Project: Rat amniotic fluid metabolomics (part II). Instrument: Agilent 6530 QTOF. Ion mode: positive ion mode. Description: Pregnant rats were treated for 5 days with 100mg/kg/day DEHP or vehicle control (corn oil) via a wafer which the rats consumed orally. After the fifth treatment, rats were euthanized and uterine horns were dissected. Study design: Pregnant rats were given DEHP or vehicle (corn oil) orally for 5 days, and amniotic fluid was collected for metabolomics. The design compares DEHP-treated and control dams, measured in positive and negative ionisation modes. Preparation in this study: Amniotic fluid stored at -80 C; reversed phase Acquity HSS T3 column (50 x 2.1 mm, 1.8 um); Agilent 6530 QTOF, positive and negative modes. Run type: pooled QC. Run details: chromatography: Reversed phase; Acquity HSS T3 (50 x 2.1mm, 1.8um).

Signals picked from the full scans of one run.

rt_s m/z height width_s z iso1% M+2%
1418 366.374 5.0e4 3 1 27 -
1419 202.665 1.3e4 3 2 27 -
1422 174.957 1.2e4 80 - - -
1422 701.561 2.0e4 4 1 44 16
1423 370.258 3.3e4 4 2 46 -
1423 723.543 1.7e4 3 1 45 -
1424 469.340 1.3e4 5 - - -
1429 469.366 2.0e5 4 1 33 5
1429 429.373 1.9e4 4 1 37 9
1430 189.638 2.1e4 3 2 23 -
1432 553.390 1.7e4 4 1 34 -
1433 722.555 7.3e4 3 1 42 11
1438 851.711 4.5e4 25 1 60 20
1442 725.558 3.2e5 5 1 44 10
1442 371.265 1.9e5 5 2 45 -
1442 703.576 1.9e5 4 1 44 11
1442 722.546 3.5e4 3 2 92 -
1442 400.764 2.1e4 5 2 42 -
1442 787.526 1.9e4 4 1 50 19
1442 413.242 1.7e4 6 2 47 -
1442 380.251 1.4e4 5 2 46 -
1442 756.546 1.2e4 4 2 69 -
1442 726.560 1.4e5 4 1 23 5
1443 852.550 2.4e4 4 1 53 19
1446 728.523 9.9e4 4 1 39 11
1446 828.553 2.2e4 4 1 54 -
1447 706.541 4.7e4 4 1 43 11
1447 372.748 4.7e4 4 2 45 -
1450 851.711 4.9e4 10 1 57 19
1450 384.273 1.2e4 5 2 42 -
1454 754.538 1.6e5 6 1 43 12
1454 732.556 6.8e4 6 1 43 11
1454 385.755 6.4e4 6 2 46 -
1454 822.525 1.3e4 6 1 48 -
1455 727.575 5.4e4 4 1 47 -
1455 372.273 3.2e4 4 2 56 -
1455 705.592 3.0e4 4 1 45 12
1457 828.554 8.5e4 4 1 50 15
1457 422.763 2.7e4 4 2 58 -
1457 807.570 1.8e4 6 1 31 -
